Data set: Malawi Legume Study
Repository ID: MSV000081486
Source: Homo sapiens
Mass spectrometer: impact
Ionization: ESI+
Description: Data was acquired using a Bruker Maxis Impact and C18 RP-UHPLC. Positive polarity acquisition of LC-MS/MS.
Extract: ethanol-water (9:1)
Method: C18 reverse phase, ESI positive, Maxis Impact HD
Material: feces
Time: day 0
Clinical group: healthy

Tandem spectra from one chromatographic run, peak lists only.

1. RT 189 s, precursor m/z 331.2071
>25%: [331.205]
5-25%: [82.065,139.086,146.994,149.059,151.006,173.109,194.121,227.148,230.085,258.156,268.897,272.177,281.084,283.088,283.122,304.031,313.132,319.896,322.169,324.139,329.188]

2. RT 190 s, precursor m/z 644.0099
>25%: [644.014]
5-25%: [252.890,437.929,469.192,482.451,515.167,520.199,537.475,602.014,641.002,642.281]
<5%: [344.178,345.085,407.165,464.031,470.123,482.139,510.660,517.102,517.993,535.051,621.964]

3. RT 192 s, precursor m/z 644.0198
>25%: [116.063,138.058,167.077,248.944,266.910,329.000,394.167,504.905,512.767,515.460,520.013,531.140,539.013,539.332,564.528,571.256,578.054,602.017,641.010,641.088,641.269,641.501]

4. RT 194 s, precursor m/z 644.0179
>25%: [131.089,244.039,283.112,297.114,313.210,349.802,415.227,441.036,442.448,461.184,485.462,502.580,532.103,549.035,549.068,559.953,602.014,606.262,607.329,612.963,615.965,628.329]

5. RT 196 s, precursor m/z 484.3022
>25%: [484.303]
5-25%: [120.077,131.085,156.088,172.113,219.068,257.186,282.112,284.076,303.190,307.158,308.133,339.219,355.115,365.152,394.219,396.324,398.091,426.977,433.271,454.141,482.324]

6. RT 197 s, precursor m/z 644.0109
>25%: [644.005]
5-25%: [202.091,216.884,228.972,284.262,285.174,303.267,349.103,383.865,386.165,418.158,457.172,459.205,532.695,543.143,563.519,564.313,582.028,600.142,602.029,622.019,641.009]

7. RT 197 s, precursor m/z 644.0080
>25%: [644.008]
5-25%: [98.062,120.083,175.153,191.962,212.131,251.187,268.979,291.087,385.018,425.005,465.259,489.087,552.677,572.655,577.169,622.009,639.284,641.001,641.513,641.697,642.289]

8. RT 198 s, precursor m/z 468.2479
>25%: [285.160,344.174,345.176,466.230,468.249]
5-25%: [110.074,134.982,150.056,211.123,225.138,226.147,245.010,249.069,255.124,265.321,286.115,300.140,317.093,342.885,343.168,417.157,421.305]

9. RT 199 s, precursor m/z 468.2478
>25%: [285.159,344.174,466.232,468.250]
5-25%: [110.070,120.082,141.018,208.114,211.120,212.130,214.146,237.084,253.114,269.130,271.143,286.162,300.185,343.171,345.124,345.182,436.792,466.284]

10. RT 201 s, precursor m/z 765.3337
>25%: [519.199,520.197,763.336,765.333]
5-25%: [136.067,147.080,162.089,300.144,335.050,343.168,345.891,385.187,502.386,511.959,523.576,552.415,569.230,614.593,622.225,640.260,641.263,763.305]

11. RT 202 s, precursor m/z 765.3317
>25%: [519.197,520.203,765.328]
5-25%: [164.073,214.105,228.983,229.153,299.139,325.151,354.133,372.999,385.166,455.952,458.939,481.249,501.185,600.749,609.908,640.259,642.260,643.742,763.315]

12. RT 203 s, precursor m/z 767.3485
>25%: [519.200,520.203,765.334,767.354]
5-25%: [179.068,211.121,236.144,270.134,343.166,386.180,465.998,519.264,521.191,525.054,572.554,585.576,625.730,631.276,640.233,644.283,764.318,764.761]

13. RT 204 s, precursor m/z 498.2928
>25%: [101.070,339.163]
5-25%: [160.134,183.114,197.120,211.108,228.132,270.184,271.168,272.167,288.192,311.176,340.169,357.138,370.898,406.319,417.055,424.250,425.258,445.844,452.265,498.293]

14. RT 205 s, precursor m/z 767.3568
>25%: [343.160,519.199,520.206,765.333,767.353]
5-25%: [135.084,254.129,361.057,473.054,493.919,521.202,532.028,548.222,581.994,587.424,588.871,589.284,589.763,642.288,646.291,671.262,763.325]

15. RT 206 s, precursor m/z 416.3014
>25%: [294.137,295.142,416.300]
5-25%: [159.012,183.097,201.946,206.090,235.121,237.187,249.140,273.107,300.115,308.092,316.159,349.856,375.411,378.196,379.193,382.338,399.655,414.204,414.336]

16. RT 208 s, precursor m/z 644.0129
>25%: [644.010]
5-25%: [229.068,229.153,313.029,322.101,342.869,421.153,451.247,464.217,466.507,475.324,476.068,485.207,523.019,568.579,622.029,627.836,638.990,640.999,641.260,641.365,641.499]

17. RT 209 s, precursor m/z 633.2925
>25%: [509.212,633.290]
5-25%: [123.117,124.072,165.084,244.136,270.130,289.947,290.935,343.117,343.212,355.657,376.166,376.249,449.191,476.431,508.202,589.267,596.019,615.768,627.253,631.262]

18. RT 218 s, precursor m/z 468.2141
>25%: [345.147,468.210]
5-25%: [155.030,166.089,173.119,173.136,177.118,215.140,229.131,251.187,266.156,284.964,301.159,335.927,346.144,349.222,378.971,393.215,394.725,399.452,448.170,451.214]

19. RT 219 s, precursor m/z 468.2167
>25%: [345.144]
5-25%: [317.154,333.148,344.162,346.146,371.264,379.212]
<5%: [124.076,133.083,191.858,245.146,250.956,274.138,297.216,322.141,347.667,374.707,385.150,444.061,451.211,462.896,466.221]

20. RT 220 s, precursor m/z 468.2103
>25%: [345.143]
5-25%: [133.099,166.051,207.108,225.110,258.133,276.054,288.356,299.141,344.172,346.151,391.194,403.361,404.819,411.120,415.321,433.187,443.168,456.208,466.287,466.336,468.212]

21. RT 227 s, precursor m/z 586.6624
>25%: [343.167]
5-25%: [164.072,211.123,269.128,344.167,463.213,467.249,586.663]
<5%: [133.084,162.094,225.138,230.101,265.131,265.167,282.140,301.121,344.130,358.849,464.215,466.232,486.243,585.000]

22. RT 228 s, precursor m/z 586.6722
>25%: [343.166]
5-25%: [121.102,133.087,164.070,166.091,177.112,210.117,283.145,297.159,344.171,464.232,531.456]
<5%: [124.081,205.107,320.184,343.100,348.209,387.170,423.027,502.989,515.337,561.209]

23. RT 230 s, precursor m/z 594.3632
>25%: [343.166,591.317]
5-25%: [133.088,344.168,345.171,466.234,467.236,592.324]
<5%: [89.059,111.073,126.055,126.089,164.074,177.112,180.101,204.081,221.132,239.056,239.154,243.149,283.143,285.162]

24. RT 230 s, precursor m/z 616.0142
>25%: [212.915,227.928,228.901,245.936,247.938,267.945,269.933,285.939,290.929,311.945,351.961,352.944,365.288,383.295,411.984,413.981,437.329,477.996,540.011,558.015,614.008,616.009]

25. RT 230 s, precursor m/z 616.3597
>25%: [125.992,177.114,225.930,227.926,245.938,246.922,247.932,267.942,269.937,288.935,289.950,290.928,329.961,331.956,411.983,413.974,415.970,437.328,475.996,477.993,540.004,558.013]

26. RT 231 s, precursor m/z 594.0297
>25%: [343.165,344.168,591.319]
5-25%: [180.101,211.122,467.233,592.320]
<5%: [89.056,133.087,136.073,164.072,225.142,239.145,284.157,292.193,345.171,347.182,382.911,466.229,468.247,511.139,569.789]

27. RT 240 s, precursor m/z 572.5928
>25%: [89.058,102.063,102.078,124.086,130.084,133.088,143.086,155.092,163.027,166.089,178.120,215.041,221.134,225.122,254.122,274.116,349.179,411.228,527.211,533.209,546.207,570.251]

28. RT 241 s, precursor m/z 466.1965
>25%: [466.199]
5-25%: [102.062,129.075,147.118,177.112,195.770,199.019,215.176,240.104,285.123,297.129,323.196,338.268,350.951,355.261,378.140,379.319,391.145,393.266,406.170,415.327,451.190]

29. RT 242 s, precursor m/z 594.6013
>25%: [89.059,133.085,146.095,177.113,343.168,344.171,591.317,592.322]
5-25%: [80.055,124.081,138.058,142.939,168.107,188.104,190.124,207.117,221.141,283.170,285.087,395.226,466.228,467.242]

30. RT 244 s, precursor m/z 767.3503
>25%: [164.070,180.105,301.156,303.173,304.173,354.122,356.132,477.186,478.194,479.201,519.203,520.207,642.266,644.273,767.356]
5-25%: [181.104,338.123,343.167,357.127,457.218,480.204,645.282]

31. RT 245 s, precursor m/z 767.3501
>25%: [180.102,303.169,356.131,477.188,519.200,520.207]
5-25%: [301.158,304.179,343.168,354.112,385.185,461.191,478.195,479.203,521.206,642.257,643.274,644.258,644.286,645.286,765.325,767.354]

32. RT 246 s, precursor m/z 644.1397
>25%: [89.058,102.066,124.081,133.086,146.094,155.100,177.112,221.139]
5-25%: [80.054,87.043,134.089,142.083,166.084,168.108,199.127,212.142,234.143,283.173,303.176,371.232,397.313,452.150]

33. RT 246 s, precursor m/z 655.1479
>25%: [89.058,102.068,124.082,133.085,146.094,155.099,177.110,199.126,221.143]
5-25%: [87.042,134.094,190.122,204.091,265.140,273.127,285.939,287.178,301.151,429.103,441.271,459.289,653.333]

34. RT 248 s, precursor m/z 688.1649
>25%: [80.054,87.045,89.058,133.086,146.095,177.111,221.141]
5-25%: [102.068,113.065,117.091,124.081,155.092,166.091,168.105,175.091,190.117,193.118,199.125,232.130,251.087,287.181,681.662]

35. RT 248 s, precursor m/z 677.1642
>25%: [87.045,89.058,102.066,124.079,133.085,155.098,177.115,221.136,265.166]
5-25%: [113.062,121.037,135.099,144.075,146.090,166.090,192.102,243.148,279.815,309.191,459.307,600.331,674.955]

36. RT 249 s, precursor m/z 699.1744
>25%: [89.059,102.066,124.080,133.085,155.099,177.113,199.127,221.140,265.164]
5-25%: [80.053,87.042,117.090,131.070,146.093,161.117,168.108,188.104,190.121,232.128,403.940,481.251,590.340]

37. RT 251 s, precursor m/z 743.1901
>25%: [89.059,133.085,177.109,221.140]
5-25%: [80.054,87.018,87.043,102.068,117.090,124.078,146.095,155.099,168.108,175.091,199.124,210.117,232.130,243.152,265.165,298.167,463.260,741.681]

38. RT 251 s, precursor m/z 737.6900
>25%: [89.058,124.082,133.085,177.112,221.141]
5-25%: [80.054,87.044,102.067,131.069,134.087,144.077,146.094,155.094,188.101,199.125,232.134,278.164,327.212,364.059,461.533,461.985,658.369]

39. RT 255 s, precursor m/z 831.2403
>25%: [89.059,133.085,177.112,221.137]
5-25%: [87.041,102.067,117.091,124.079,131.070,146.095,155.096,168.105,175.093,190.120,199.123,243.151,265.167,287.179,287.684,315.199,353.218,829.725]

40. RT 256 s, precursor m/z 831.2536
>25%: [89.059,124.082,133.085,168.107,177.112,199.126,221.135,265.163,309.194]
5-25%: [87.043,89.032,102.068,117.091,146.092,155.100,178.122,189.046,199.094,235.811,243.150,245.139,263.147]

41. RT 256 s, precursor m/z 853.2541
>25%: [87.043,89.058,124.081,133.085,177.112,221.137,243.153,853.244]
5-25%: [80.053,102.065,117.090,131.069,146.090,155.099,166.090,175.097,190.124,199.121,265.168,309.190,415.258,851.741]

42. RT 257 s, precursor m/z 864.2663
>25%: [87.043,89.059,124.080,133.084,177.112,221.137,243.151,265.162]
5-25%: [102.066,113.059,117.090,131.070,134.090,146.093,155.097,168.107,190.121,199.124,212.130,287.176,309.188,862.763]

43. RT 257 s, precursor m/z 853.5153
>25%: [89.059,133.085,177.110,190.119,221.139,265.166]
5-25%: [80.054,87.042,90.063,102.066,117.091,124.080,131.070,146.094,168.106,175.096,199.124,205.143,243.150,279.837,441.263,852.010]

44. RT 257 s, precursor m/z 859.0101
>25%: [87.040,89.058,102.067,124.078,133.084,177.112,221.140,243.150]
5-25%: [80.057,81.068,131.070,144.076,155.097,168.103,190.121,199.124,287.683,298.165,415.250,521.127,855.452,857.504]

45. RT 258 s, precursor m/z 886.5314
>25%: [87.043,89.058,102.067,133.085,146.093,155.097,221.138]
5-25%: [80.052,117.089,124.080,131.068,135.097,157.087,159.101,161.115,177.112,190.121,199.122,212.135,243.156,265.165,885.001]

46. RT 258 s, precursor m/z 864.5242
>25%: [89.057,102.070,124.079,133.085,168.107,177.108,221.137,265.159]
5-25%: [80.054,87.042,117.087,146.093,155.077,175.095,207.054,218.100,233.788,234.143,243.151,309.194,520.661,807.632]

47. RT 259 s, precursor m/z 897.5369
>25%: [89.058,102.066,133.085,177.110,199.124,299.144]
5-25%: [87.042,124.080,131.066,155.096,161.116,168.110,219.121,221.135,243.147,265.162,287.175,353.218,397.236,475.161,895.766,896.014]

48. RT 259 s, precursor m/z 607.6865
>25%: [89.058,102.066,124.079,133.084,146.092,155.097,177.111,221.136]
5-25%: [80.053,87.042,117.089,131.069,144.077,166.089,168.106,175.094,188.102,190.120,199.125,210.115,232.128,243.150]

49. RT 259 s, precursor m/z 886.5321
>25%: [87.042,89.057,133.084,177.111,221.137,243.150]
5-25%: [80.053,102.067,124.079,131.071,146.093,155.093,166.093,174.074,175.093,199.125,222.144,265.169,299.135,309.194,474.284,883.766]

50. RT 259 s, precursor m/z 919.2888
>25%: [89.058,133.084,177.111,221.135,299.136,919.276]
5-25%: [87.044,90.062,102.070,124.079,134.087,146.093,166.089,190.118,207.055,243.151,265.166,287.180,296.183,359.233,397.236,917.770]

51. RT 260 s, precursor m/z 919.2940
>25%: [89.060,124.079,133.084,177.114,221.136,299.135]
5-25%: [80.053,87.043,102.063,117.091,134.087,146.091,155.097,168.110,243.150,254.135,265.163,309.194,599.594,764.604,916.298,916.743]

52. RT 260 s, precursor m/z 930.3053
>25%: [89.059,133.085,177.110]
5-25%: [80.053,87.042,90.065,102.066,115.073,117.089,124.079,134.088,174.071,199.125,212.132,221.136,234.149,241.232,254.148,265.159,355.224,758.456,851.830]

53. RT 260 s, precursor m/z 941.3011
>25%: [87.043,89.058,133.085,146.091,177.111,243.148,357.275,941.290]
5-25%: [102.065,124.077,175.095,178.115,190.125,221.135,222.141,265.160,266.165,287.173,309.185,358.281,618.373,934.540]

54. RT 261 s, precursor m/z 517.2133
>25%: [89.058,102.066,133.083,142.936,177.109]
5-25%: [80.051,87.042,111.075,117.091,124.077,146.091,155.099,168.105,175.151,221.135,243.051,284.132,437.260,466.573,489.245,515.196,517.218]

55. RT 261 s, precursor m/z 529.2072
>25%: [89.058,102.067,124.078,133.084,146.091,177.111]
5-25%: [80.053,87.043,90.062,131.067,144.072,155.099,166.089,168.103,174.069,175.094,178.115,188.099,190.124,199.120,221.139,529.208]

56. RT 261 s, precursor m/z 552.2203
>25%: [80.053,89.057,102.065,124.078,133.083,146.091,177.109,413.230,511.194,529.207]
5-25%: [87.042,144.074,155.096,166.087,168.104,188.101,199.121,221.134,395.221,431.240,493.184,530.211]

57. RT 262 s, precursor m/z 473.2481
>25%: [357.273,358.274]
5-25%: [135.117,163.145,375.284]
<5%: [80.051,89.058,121.098,124.079,133.101,149.131,161.130,175.144,177.103,177.123,181.117,195.137,207.137,275.195,339.263,357.222,359.282]

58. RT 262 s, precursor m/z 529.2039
>25%: [80.053,89.057,133.083,146.090,168.094,177.110]
5-25%: [102.065,117.087,122.063,124.080,177.064,188.101,199.127,212.095,212.885,277.086,284.142,357.273,413.223,511.218,513.262,529.212]

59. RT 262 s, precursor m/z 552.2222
>25%: [89.057,124.079,133.083,177.109,413.229,493.184,511.195,529.207,530.212]
5-25%: [80.052,87.043,102.065,146.090,155.098,199.122,221.133,395.220,414.232,431.240,432.243,494.185,531.210]

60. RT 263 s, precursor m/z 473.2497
>25%: [357.274]
5-25%: [135.112,161.127,195.131,358.280,359.279,375.284]
<5%: [89.057,95.084,133.096,146.104,147.116,149.131,159.108,163.148,175.146,181.120,193.119,203.176,275.196,289.213,376.288]
